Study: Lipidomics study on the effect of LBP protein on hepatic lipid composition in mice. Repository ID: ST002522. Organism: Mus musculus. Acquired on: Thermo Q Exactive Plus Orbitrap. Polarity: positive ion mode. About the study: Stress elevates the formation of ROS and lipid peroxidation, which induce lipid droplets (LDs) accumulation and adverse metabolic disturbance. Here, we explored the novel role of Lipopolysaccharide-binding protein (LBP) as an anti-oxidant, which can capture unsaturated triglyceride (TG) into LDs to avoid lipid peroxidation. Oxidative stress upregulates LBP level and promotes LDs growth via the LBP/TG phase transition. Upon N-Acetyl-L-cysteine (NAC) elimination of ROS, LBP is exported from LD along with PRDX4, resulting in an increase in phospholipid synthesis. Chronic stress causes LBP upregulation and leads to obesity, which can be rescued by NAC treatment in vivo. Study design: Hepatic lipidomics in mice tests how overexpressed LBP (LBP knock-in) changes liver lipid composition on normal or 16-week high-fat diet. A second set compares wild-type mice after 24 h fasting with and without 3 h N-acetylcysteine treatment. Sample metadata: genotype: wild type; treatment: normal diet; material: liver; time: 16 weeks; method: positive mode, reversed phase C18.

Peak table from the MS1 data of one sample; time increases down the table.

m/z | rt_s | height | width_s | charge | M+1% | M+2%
527.4374 | 753 | 6.5e4 | 36 | - | - | -
344.2810 | 753 | 5.0e4 | 106 | - | - | -
1040.3416 | 754 | 1.3e5 | 5 | - | - | -
503.4160 | 754 | 7.2e4 | 76 | - | - | -
763.4798 | 754 | 6.1e4 | 5 | - | - | -
728.5024 | 754 | 6.0e4 | 8 | - | - | -
743.5832 | 754 | 5.9e4 | 12 | - | - | -
236.1686 | 754 | 5.5e4 | 47 | - | - | -
268.2000 | 754 | 5.4e4 | 236 | - | - | -
223.9895 | 754 | 5.3e4 | 166 | - | - | -
204.1241 | 754 | 5.1e4 | 10 | - | - | -
1041.3422 | 755 | 1.4e5 | 5 | - | - | -
601.5219 | 755 | 7.2e4 | 7 | - | - | -
698.2589 | 757 | 1.2e5 | 11 | - | - | -
699.2602 | 757 | 9.0e4 | 10 | - | - | -
366.8665 | 757 | 8.7e4 | 164 | - | - | -
868.6822 | 757 | 8.6e4 | 6 | - | - | -
700.2576 | 757 | 7.6e4 | 7 | - | - | -
788.6170 | 757 | 4.8e4 | 12 | - | - | -
782.6543 | 758 | 1.2e5 | 7 | 1 | 74 | -
550.6313 | 759 | 1.4e5 | 8 | 1 | 40 | -
669.5467 | 762 | 9.2e5 | 7 | 1 | 42 | 10
494.5321 | 762 | 6.9e5 | 7 | 1 | 36 | -
664.5915 | 762 | 6.6e5 | 7 | 1 | 49 | -
774.6049 | 762 | 3.0e5 | 7 | 1 | 47 | -
746.6122 | 762 | 3.0e5 | 7 | 1 | 64 | -
751.5671 | 762 | 2.8e5 | 8 | 1 | 52 | -
685.5208 | 762 | 2.2e5 | 8 | 1 | 42 | -
767.5420 | 762 | 1.7e5 | 5 | 1 | 43 | -
581.6375 | 762 | 1.4e5 | 7 | - | - | -
842.6671 | 762 | 1.2e5 | 8 | 1 | 71 | -
516.5140 | 762 | 9.5e4 | 5 | - | - | -
692.6235 | 762 | 7.8e4 | 5 | - | - | -
796.5860 | 763 | 9.4e4 | 7 | 1 | 42 | -
800.6215 | 763 | 8.2e4 | 7 | - | - | -
764.6420 | 763 | 7.0e4 | 17 | 1 | 53 | -
769.5991 | 763 | 5.6e4 | 8 | - | - | -
642.5838 | 765 | 4.7e5 | 7 | 1 | 42 | -
620.6017 | 765 | 3.1e5 | 7 | 1 | 40 | -
602.5905 | 765 | 1.3e5 | 6 | - | - | -
616.5674 | 768 | 3.5e5 | 6 | 1 | 43 | -
594.5855 | 768 | 2.4e5 | 6 | 1 | 40 | -
576.5744 | 768 | 1.1e5 | 6 | - | - | -
832.6682 | 769 | 5.3e5 | 6 | 1 | 49 | 14
810.6869 | 769 | 2.9e5 | 7 | 1 | 60 | -
356.9108 | 769 | 1.5e5 | 165 | - | - | -
792.6751 | 769 | 7.6e4 | 6 | - | - | -
815.7040 | 770 | 2.4e5 | 8 | 1 | 47 | -
668.5992 | 772 | 6.7e5 | 7 | 1 | 49 | -
646.6171 | 772 | 4.6e5 | 7 | 1 | 42 | -
494.5320 | 772 | 2.5e5 | 7 | - | - | -
628.6062 | 772 | 1.5e5 | 7 | - | - | -
757.5994 | 772 | 1.2e5 | 14 | 1 | 53 | -
752.6440 | 772 | 9.8e4 | 15 | - | - | -
684.5731 | 772 | 8.4e4 | 6 | - | - | -
806.6521 | 773 | 7.5e5 | 7 | 1 | 51 | 14
784.6703 | 773 | 4.5e5 | 7 | 1 | 58 | -
789.6883 | 775 | 2.3e5 | 7 | 1 | 51 | -
642.5836 | 776 | 4.1e5 | 7 | 1 | 39 | -
620.6015 | 776 | 2.8e5 | 7 | 1 | 40 | -
628.5548 | 776 | 1.1e5 | 77 | - | - | -
602.5903 | 776 | 9.7e4 | 6 | - | - | -
506.5320 | 776 | 7.5e4 | 6 | - | - | -
753.6466 | 776 | 5.2e4 | 11 | - | - | -
669.5470 | 777 | 2.9e5 | 7 | 1 | 41 | -
664.5916 | 777 | 2.0e5 | 6 | 1 | 55 | -
522.4457 | 777 | 1.7e5 | 7 | - | - | -
827.7068 | 777 | 1.2e5 | 10 | 1 | 59 | -
685.5198 | 777 | 7.7e4 | 6 | - | - | -
778.6602 | 779 | 6.8e4 | 14 | - | - | -
305.1586 | 779 | 4.9e4 | 26 | - | - | -
783.6146 | 780 | 7.1e4 | 15 | 1 | 67 | -
722.5096 | 780 | 5.1e4 | 33 | - | - | -
833.7150 | 782 | 1.0e5 | 6 | - | - | -
823.6709 | 783 | 9.6e5 | 7 | 1 | 47 | 16
891.6586 | 783 | 2.0e5 | 7 | 1 | 53 | -
631.5314 | 783 | 1.2e5 | 7 | - | - | -
959.6449 | 783 | 7.5e4 | 6 | - | - | -
901.6141 | 783 | 4.8e4 | 6 | - | - | -
745.5995 | 784 | 2.2e5 | 12 | 1 | 44 | -
740.6441 | 784 | 1.7e5 | 14 | 1 | 39 | -
874.7891 | 784 | 7.6e4 | 17 | - | - | -
657.5462 | 786 | 8.1e4 | 6 | - | - | -
761.5720 | 786 | 5.4e4 | 11 | - | - | -
294.8796 | 786 | 5.2e4 | 136 | - | - | -
873.2709 | 787 | 2.4e5 | 6 | - | - | -
788.5904 | 787 | 1.7e5 | 15 | - | - | -
795.6946 | 787 | 9.7e4 | 15 | - | - | -
836.7376 | 787 | 6.4e4 | 12 | 1 | 66 | -
766.6596 | 789 | 9.0e5 | 15 | 1 | 53 | 17
1294.3699 | 789 | 2.9e5 | 6 | 1 | 118 | -
874.2699 | 789 | 2.9e5 | 7 | 1 | 88 | -
548.4616 | 789 | 2.1e5 | 7 | - | - | -
850.7514 | 789 | 5.4e4 | 11 | - | - | -
439.2154 | 789 | 5.1e4 | 50 | - | - | -
831.6716 | 790 | 9.0e4 | 14 | - | - | -
467.3756 | 790 | 7.6e4 | 19 | - | - | -
350.8941 | 790 | 7.2e4 | 132 | - | - | -
434.8543 | 791 | 7.6e4 | 154 | - | - | -
414.8703 | 791 | 6.6e4 | 167 | - | - | -
